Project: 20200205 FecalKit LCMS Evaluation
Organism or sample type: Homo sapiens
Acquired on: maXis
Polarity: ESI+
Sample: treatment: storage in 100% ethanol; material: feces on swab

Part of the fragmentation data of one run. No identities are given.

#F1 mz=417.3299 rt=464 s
111.0923 4, 147.0945 15, 150.0337 4, 151.0520 25, 152.0568 4, 159.0931 9, 161.1083 25, 162.1185 4, 173.1101 10, 177.0715 5, 185.1067 3, 191.0855 5, 255.1960 35, 256.2001 8, 273.2081 83, 274.2124 19, 415.1859 4, 417.3293 100

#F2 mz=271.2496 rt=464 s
80.9938 6, 81.0401 6, 83.0184 6, 83.0528 9, 85.0709 11, 89.0288 19, 97.0699 11, 101.0306 5, 103.0451 8, 109.0736 11, 117.0648 6, 124.0917 5, 125.1136 5, 156.9969 5, 159.1147 10, 183.0829 6, 215.1779 5, 271.2503 100

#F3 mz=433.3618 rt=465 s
95.0565 1, 123.0524 2, 151.0526 100, 152.0570 12, 153.0577 1, 177.0691 2, 191.0872 21, 205.1028 8, 387.2751 1, 413.3745 1, 415.3510 5, 416.3514 3, 431.2492 2, 433.3609 5

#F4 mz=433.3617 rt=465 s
123.0542 3, 151.0525 100, 152.0560 11, 153.0598 1, 177.0697 4, 191.0872 19, 192.0900 2, 205.1044 6, 206.1070 1, 415.3495 6, 416.3555 3, 431.2503 3, 433.3581 4

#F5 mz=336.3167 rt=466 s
98.0699 5, 105.0403 2, 109.0703 3, 123.0903 4, 126.0668 4, 142.0947 2, 153.1388 3, 161.0769 3, 191.1199 2, 202.8719 2, 210.0907 2, 233.0521 2, 315.6950 3, 317.1289 2, 319.2039 2, 334.1898 5, 334.2950 4, 336.3162 100

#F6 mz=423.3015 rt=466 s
95.0564 11, 97.0713 6, 119.0598 6, 123.0902 15, 124.0943 6, 131.0611 6, 137.1094 6, 149.1132 8, 154.9888 18, 165.0698 5, 173.1146 8, 183.0225 29, 184.0229 6, 187.1291 16, 257.2097 6, 421.1913 7, 421.2856 11, 423.3000 100

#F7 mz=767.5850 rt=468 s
161.1095 3, 175.1253 3, 215.1595 4, 221.1365 3, 229.1820 3, 247.1547 6, 261.1696 4, 339.2587 8, 357.2706 100, 358.2727 28, 375.2814 6, 423.3020 4, 713.5536 7, 714.5575 4, 731.5596 14, 732.5690 9, 749.5720 7, 750.5831 4

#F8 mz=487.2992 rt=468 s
79.0231 4, 85.0700 28, 95.0564 2, 99.0893 9, 113.1061 4, 114.1129 2, 119.0580 2, 127.1234 3, 141.1414 2, 155.1571 6, 165.0687 10, 189.1456 2, 225.2395 3, 427.2791 6, 428.2793 2, 485.1789 2, 485.3762 7, 487.3004 100

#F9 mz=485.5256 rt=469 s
85.0702 100, 86.0755 7, 99.0877 46, 100.0915 4, 113.1056 32, 114.1103 4, 127.1229 29, 128.1262 4, 141.1397 27, 142.1446 5, 155.1558 21, 169.1740 15, 183.1908 9, 225.2405 16, 482.4153 7, 483.2444 4, 483.3050 4, 483.4173 8

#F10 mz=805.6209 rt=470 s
124.9940 2, 363.2784 1, 403.2726 2, 405.2903 100, 406.2933 27, 407.2993 4, 423.3021 95, 424.3039 25, 425.3047 4

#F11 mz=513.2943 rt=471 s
83.0542 7, 123.0883 4, 142.0027 100, 142.9161 41, 144.9194 5, 148.0978 4, 160.9262 5, 161.1136 4, 175.1262 8, 201.1443 4, 219.1945 3, 339.2958 4, 369.3408 26, 370.3462 8, 494.4178 4, 511.2839 7, 511.3720 7, 513.2988 35

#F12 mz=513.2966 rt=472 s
109.0722 3, 123.0191 4, 133.0759 3, 142.0030 100, 142.9140 39, 143.0086 6, 144.0048 3, 144.9133 3, 147.0941 4, 160.9277 3, 179.0903 2, 215.1608 2, 229.1781 2, 257.2104 2, 369.3452 17, 370.3450 18, 511.3625 5, 513.2924 31

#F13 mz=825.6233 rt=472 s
159.0950 7, 214.1521 6, 357.2676 8, 379.2916 7, 397.3022 100, 398.3074 31, 423.3053 16, 424.3097 10, 753.5886 8, 771.5922 15, 772.5945 7, 773.6158 7, 789.6055 11, 790.6072 16, 808.6105 9, 822.5406 6, 822.6520 9, 823.6243 12

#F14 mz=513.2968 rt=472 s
97.0724 5, 142.0017 100, 142.9143 66, 144.0065 4, 147.0936 14, 151.1231 4, 161.1107 7, 193.0618 6, 194.0997 6, 325.1440 5, 369.3482 13, 370.3488 5, 457.2346 4, 478.4192 4, 511.2553 4, 511.2850 5, 511.3678 4, 513.2935 22

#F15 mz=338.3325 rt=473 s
85.0331 4, 93.0389 5, 97.0744 3, 109.0714 4, 111.0890 3, 114.0656 3, 121.0757 4, 123.0132 4, 125.1087 3, 135.0916 4, 142.1002 4, 226.1988 2, 292.1529 3, 321.3050 3, 323.2629 6, 336.2179 3, 336.3071 4, 338.3310 100

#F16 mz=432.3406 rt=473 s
99.0120 4, 120.0551 25, 123.0173 5, 151.0551 8, 152.0561 6, 165.0702 76, 166.0289 5, 166.0676 100, 167.0712 7, 175.0598 4, 177.0723 5, 189.0699 5, 191.0845 6, 205.1080 5, 386.3462 4, 413.3515 4, 430.3293 8, 432.3455 21

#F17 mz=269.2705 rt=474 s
81.0395 4, 83.0548 61, 84.0581 12, 85.0701 22, 97.0720 100, 111.0577 4, 111.0896 63, 111.9412 3, 112.0936 4, 113.1053 4, 123.0544 3, 123.0894 3, 125.1072 23, 126.1148 3, 139.1240 5, 141.1436 3, 205.1787 3, 224.7994 3

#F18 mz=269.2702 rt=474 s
81.0397 4, 83.0544 100, 85.0703 25, 97.0726 80, 98.0747 14, 99.0848 9, 100.0889 3, 102.0964 4, 111.0895 51, 112.0932 10, 117.9276 4, 121.0014 4, 125.1103 8, 139.1218 8, 153.1440 4, 173.1090 4, 195.1917 4, 215.1252 4

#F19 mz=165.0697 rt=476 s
83.0313 4, 109.0751 7, 121.0364 2, 122.0455 3, 123.0524 3, 124.0611 3, 127.9814 3, 137.0733 11, 138.0745 2, 147.0606 5, 148.0619 3, 165.0697 100

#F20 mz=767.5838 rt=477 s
161.1113 6, 201.1449 5, 215.1620 7, 221.1364 6, 275.1859 5, 339.2588 12, 355.2560 5, 356.2592 4, 357.2699 100, 358.2745 20, 375.2792 7, 488.2708 4, 713.5475 8, 714.5457 4, 731.5626 5, 749.5778 8, 750.5798 7, 767.5831 9

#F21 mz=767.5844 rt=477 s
149.1094 4, 161.1109 4, 201.1418 3, 215.1620 4, 221.1358 5, 275.1870 3, 339.2571 6, 357.2696 100, 358.2730 25, 375.2822 8, 376.2881 3, 713.5518 9, 714.5590 3, 731.5642 10, 732.5651 6, 749.5775 14, 750.5720 9, 767.5803 11

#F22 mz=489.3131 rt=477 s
81.0382 2, 82.9790 2, 121.0741 4, 145.0715 2, 165.0689 14, 197.0520 2, 307.1545 6, 308.1600 2, 321.2175 1, 353.1632 11, 354.1678 2, 429.2867 4, 433.1635 2, 455.3840 2, 487.1948 2, 487.2755 2, 487.3704 2, 489.3142 100

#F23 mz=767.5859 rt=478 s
147.0927 3, 149.1088 2, 161.1100 4, 247.1540 4, 261.1716 3, 339.2609 5, 357.2699 100, 358.2729 27, 359.2756 3, 375.2842 5, 409.3253 3, 713.5517 7, 714.5564 4, 731.5621 13, 732.5670 6, 749.5761 13, 750.5787 7, 767.5846 14

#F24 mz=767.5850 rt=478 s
195.1194 3, 215.1615 5, 221.1364 3, 247.1532 4, 261.1699 3, 275.1873 4, 339.2585 7, 357.2699 100, 358.2728 28, 359.2752 4, 375.2803 6, 713.5528 7, 714.5562 4, 731.5641 9, 732.5666 6, 749.5740 10, 750.5779 7, 767.5870 12

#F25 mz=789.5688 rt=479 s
397.2643 12, 398.2675 2, 403.2730 1, 407.3102 1, 409.3216 2, 415.2756 14, 416.2780 3, 433.2870 1, 787.5588 1, 789.5686 100

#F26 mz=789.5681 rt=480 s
397.2642 9, 398.2679 2, 415.2750 12, 416.2793 3, 417.2805 1, 787.5502 1, 789.5682 100

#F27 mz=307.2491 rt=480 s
83.0179 8, 94.0493 5, 97.0698 6, 111.0878 13, 115.0112 5, 125.1064 5, 156.0680 5, 159.0860 5, 180.0821 5, 181.0914 6, 200.8380 5, 203.0859 5, 225.7734 4, 226.7973 6, 245.1615 6, 253.0958 5, 305.2965 24, 307.2499 100

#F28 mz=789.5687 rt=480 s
358.2738 1, 397.2643 12, 398.2671 3, 399.2711 1, 403.2732 1, 407.3049 1, 413.2582 1, 415.2754 14, 416.2786 4, 433.2896 1, 787.5502 2, 789.5677 100

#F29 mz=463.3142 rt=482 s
79.0250 1, 82.9136 1, 85.0741 2, 97.0722 1, 121.0768 2, 125.9960 2, 205.0614 1, 205.1065 1, 257.0741 1, 292.2492 1, 293.1359 1, 318.3059 1, 338.2856 2, 403.2450 2, 403.2731 2, 445.3651 1, 461.4146 3, 463.3124 100

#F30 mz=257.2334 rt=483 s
85.0713 4, 87.0139 2, 89.0294 5, 95.0562 2, 97.0344 7, 101.0301 3, 103.0476 6, 117.0664 2, 131.0753 2, 137.1105 3, 153.1078 4, 173.1300 3, 191.1567 3, 211.1834 4, 229.1999 100, 230.2019 17, 247.2125 19, 257.2315 51

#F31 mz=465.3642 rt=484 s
84.0560 2, 121.0739 3, 135.0926 3, 179.1254 3, 183.0222 3, 191.0867 2, 248.1114 2, 275.1075 2, 288.1141 2, 331.1464 2, 338.2732 2, 339.2756 2, 404.2789 2, 421.2162 3, 447.2760 2, 463.1868 2, 463.2972 44, 465.3665 100

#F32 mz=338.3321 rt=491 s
81.0380 2, 83.0551 3, 85.0695 2, 95.0557 4, 97.0722 6, 113.0738 2, 114.0620 2, 123.0888 2, 135.0901 3, 139.0889 2, 141.1479 2, 184.1483 2, 247.2255 2, 282.2642 12, 303.2947 3, 316.1841 3, 321.3037 4, 338.3315 100

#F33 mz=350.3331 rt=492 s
81.0017 2, 83.0546 2, 86.0644 2, 95.0574 2, 129.0345 2, 134.0809 2, 137.1074 2, 138.0715 2, 149.1084 2, 151.1235 5, 222.1685 2, 264.2152 3, 280.2477 3, 291.1528 3, 312.3140 4, 332.3279 3, 348.3158 62, 350.3321 100

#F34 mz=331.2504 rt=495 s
81.0396 2, 114.0354 2, 123.0132 2, 132.0794 2, 137.0313 2, 180.0952 2, 182.0729 2, 239.0681 2, 240.2535 2, 248.2342 2, 255.1013 2, 257.0610 2, 285.1688 2, 296.1505 2, 311.3037 2, 315.1200 2, 329.1462 12, 331.2503 100

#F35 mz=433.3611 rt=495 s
83.0532 9, 135.0580 13, 151.0520 100, 152.0571 22, 164.0615 18, 176.0624 9, 177.0703 28, 189.1093 8, 191.0872 57, 192.0895 15, 205.1042 31, 295.2862 34, 415.1397 12, 415.3506 88, 416.3520 20, 431.1713 65, 431.2988 11, 433.3651 21

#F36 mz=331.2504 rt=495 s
81.0378 9, 82.9792 7, 109.0401 11, 131.0453 7, 139.0110 7, 182.0675 8, 203.0883 6, 217.0656 9, 248.1202 8, 255.1025 13, 256.1017 7, 269.1608 8, 272.1565 7, 285.1714 8, 297.7196 9, 313.1702 9, 329.1475 31, 331.2530 100

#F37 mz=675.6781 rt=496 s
111.0520 3, 135.0912 4, 147.0949 3, 170.1359 10, 181.0694 4, 303.2905 9, 321.3026 12, 337.2452 3, 338.3326 100, 339.3361 25, 357.2682 13, 358.2708 5, 538.5217 5, 590.4937 3, 637.4337 4, 672.4907 6, 672.5618 7, 673.5081 13

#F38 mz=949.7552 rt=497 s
121.0742 6, 135.0932 5, 149.1101 15, 163.1261 4, 169.1006 4, 189.1405 4, 191.1616 4, 195.1197 9, 209.1375 7, 217.1768 3, 245.2124 4, 249.1693 4, 323.2650 6, 341.2762 10, 342.2790 6, 359.2851 100, 360.2888 25, 361.2875 3

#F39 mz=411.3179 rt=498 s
95.0573 8, 109.0728 9, 123.0548 8, 135.0557 12, 149.1081 7, 150.0444 10, 151.0535 100, 163.1261 12, 165.0730 9, 177.1427 23, 189.0706 10, 191.0874 25, 191.1627 8, 205.1016 9, 205.1811 11, 247.1520 9, 409.3035 19, 411.3170 67

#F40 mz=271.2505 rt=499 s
89.0317 11, 112.0123 4, 113.0334 4, 124.0623 4, 139.0869 6, 149.1140 4, 151.0947 4, 153.1049 3, 159.1207 6, 163.1263 9, 167.1203 3, 181.0693 4, 201.1716 4, 243.2165 100, 244.2222 25, 245.2185 7, 261.2282 14, 271.2513 36

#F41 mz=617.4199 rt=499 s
195.0465 29, 225.9068 46, 235.1200 26, 245.9207 33, 257.1466 35, 287.9359 37, 289.9301 40, 311.9357 32, 317.1636 100, 329.9465 25, 334.2292 68, 393.9687 37, 413.9678 34, 455.9778 27, 475.9873 41, 540.0047 100, 600.4763 29, 615.4557 41

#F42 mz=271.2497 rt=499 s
81.0397 8, 89.0297 7, 97.0359 7, 103.0497 4, 107.0532 4, 112.0522 5, 135.0663 6, 148.0366 4, 179.0889 4, 194.0643 4, 197.0552 6, 223.1992 6, 224.2205 4, 243.0366 5, 243.2173 100, 244.2246 19, 261.2281 18, 271.2506 75

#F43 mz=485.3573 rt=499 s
84.9987 2, 97.0360 2, 123.0171 3, 133.0779 3, 154.9865 4, 169.0624 2, 211.0900 3, 226.2313 3, 315.1801 3, 326.2828 4, 338.2103 3, 341.2370 4, 355.1333 3, 482.4181 5, 483.2298 3, 483.3409 2, 483.3799 4, 485.3583 100

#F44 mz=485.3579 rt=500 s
84.9968 6, 138.0434 2, 144.0769 2, 164.0569 2, 186.0684 2, 187.1272 2, 233.1696 2, 251.1631 2, 267.1470 2, 279.1445 2, 289.2520 3, 365.9472 2, 425.3599 4, 450.9754 2, 482.4242 4, 483.2473 8, 483.3696 6, 485.3560 100

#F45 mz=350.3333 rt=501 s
81.9972 3, 86.0646 4, 112.0500 7, 136.0518 3, 154.1003 5, 156.1169 3, 157.0793 3, 165.1446 3, 191.1713 3, 235.1475 3, 238.1049 3, 239.1579 3, 239.2019 3, 291.1129 3, 348.1251 4, 348.3230 19, 348.8015 3, 350.3326 100

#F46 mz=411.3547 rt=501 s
97.0717 22, 107.0633 15, 109.0730 22, 121.0738 14, 123.0161 14, 130.0629 19, 137.1094 17, 149.1081 20, 161.1069 19, 163.1258 17, 175.1285 16, 183.0394 16, 207.1569 13, 328.2673 15, 351.1703 13, 393.3358 31, 409.2151 30, 411.3554 100

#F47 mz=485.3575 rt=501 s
84.9984 5, 123.0555 1, 163.0373 1, 167.0375 1, 172.0840 1, 299.1085 1, 328.2825 1, 333.0790 1, 341.2392 5, 342.2324 1, 425.3749 2, 451.2775 1, 482.2438 1, 483.2512 4, 483.3334 3, 483.3622 4, 483.4276 2, 485.3568 100

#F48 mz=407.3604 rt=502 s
81.0383 26, 95.0575 24, 109.0727 37, 119.0589 42, 121.0738 21, 149.1076 24, 159.0954 20, 173.1104 27, 175.1263 25, 177.1462 21, 189.1465 23, 191.1577 20, 203.1594 17, 215.1601 16, 217.1793 15, 231.2001 15, 391.3102 17, 407.3620 100

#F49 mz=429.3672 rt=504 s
83.0532 10, 101.0349 7, 123.0151 9, 133.0762 13, 135.0907 13, 157.0767 8, 165.0597 6, 175.0926 10, 177.1089 8, 213.1509 7, 255.1979 10, 393.3421 6, 411.3433 14, 412.3649 6, 427.2037 7, 427.2414 20, 427.3463 8, 429.3698 100

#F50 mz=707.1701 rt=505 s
218.0291 4, 223.0463 3, 303.1430 7, 309.2456 5, 356.0613 3, 357.0547 4, 371.0953 3, 372.0950 3, 412.2791 4, 566.5434 3, 692.5615 11, 693.5585 3, 703.5047 4, 703.5370 5, 703.5824 3, 704.5485 8, 705.5552 6, 707.1721 100

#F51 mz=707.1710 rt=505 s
255.1954 1, 299.0527 2, 303.1425 4, 357.0619 2, 371.0886 2, 372.0978 1, 373.0931 5, 374.0996 1, 409.3099 2, 447.1126 2, 692.5576 5, 693.5610 2, 703.5197 3, 704.5296 2, 705.3713 2, 705.5063 3, 705.5736 2, 707.1716 100

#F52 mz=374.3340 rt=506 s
86.0633 3, 112.0485 4, 119.0585 1, 123.0159 2, 123.0916 1, 140.0823 1, 151.0894 1, 178.1019 2, 181.0701 1, 271.0986 1, 289.2384 3, 290.2551 1, 334.1743 1, 334.9489 1, 357.0571 2, 357.2882 1, 372.2039 2, 374.3335 100

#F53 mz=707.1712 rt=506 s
255.2009 2, 283.0394 2, 301.0474 1, 371.0923 2, 372.0948 2, 373.0858 3, 412.2754 2, 445.1154 2, 447.1127 2, 448.1151 2, 692.5617 6, 693.5656 3, 703.5311 3, 704.5225 2, 704.5833 2, 705.3757 1, 705.5209 2, 707.1707 100

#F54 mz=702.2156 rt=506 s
207.0135 38, 223.0488 62, 266.9855 37, 281.0370 51, 284.9992 25, 299.0478 24, 341.0071 24, 355.0617 88, 356.0677 35, 359.0195 31, 371.0914 100, 372.0934 49, 373.0912 27, 429.0815 38, 445.1109 58, 446.1187 41, 699.5306 21, 700.4649 24

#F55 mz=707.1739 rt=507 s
209.0129 3, 223.0469 7, 255.1956 4, 268.9824 5, 279.2216 3, 284.9956 7, 299.0486 5, 357.0564 6, 371.0935 6, 373.0975 5, 446.1183 4, 648.4231 5, 692.5630 7, 703.5717 3, 704.5609 4, 705.5139 5, 705.5636 4, 707.1703 100

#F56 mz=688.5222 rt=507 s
119.9838 23, 135.0940 24, 179.0159 97, 196.0447 61, 355.0660 37, 414.2968 49, 415.2936 39, 473.4288 20, 566.4608 23, 580.4940 29, 612.4805 59, 613.4674 31, 652.5021 25, 653.5073 24, 670.5234 20, 686.3447 21, 686.5055 23, 688.5246 100

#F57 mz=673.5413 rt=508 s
263.2221 14, 279.2184 14, 281.2339 21, 297.2276 8, 309.2461 12, 337.2419 18, 339.2569 10, 355.2538 71, 356.2581 20, 357.2708 100, 358.2728 27, 359.2806 8, 373.2655 38, 374.2713 15, 375.2776 14, 637.5225 15, 655.5258 10, 671.4984 16

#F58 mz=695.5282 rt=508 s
147.0918 3, 161.1103 7, 241.1115 3, 251.1662 3, 337.2389 7, 395.2482 3, 412.2789 16, 414.2931 13, 415.2999 7, 677.5637 6, 678.5858 17, 679.5959 7, 680.6047 3, 692.5171 6, 692.5508 7, 693.3478 3, 693.5120 13, 695.5227 100

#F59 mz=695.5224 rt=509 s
145.0825 3, 149.1104 4, 158.0598 3, 162.1058 3, 199.1317 3, 213.1463 3, 255.1956 3, 321.2374 3, 337.2315 5, 395.2502 4, 412.2775 8, 413.2813 3, 414.2920 8, 678.5859 12, 679.5959 3, 692.5594 6, 693.5021 10, 695.5220 100

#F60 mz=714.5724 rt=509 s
175.1285 7, 213.1482 6, 215.1633 8, 305.1583 8, 321.2475 10, 339.2568 26, 414.2935 100, 415.2976 33, 416.2997 7, 693.5574 9, 694.5764 6, 696.5891 18, 697.5908 7, 711.5052 13, 712.4967 6, 712.5500 10, 712.5878 7, 714.5752 11
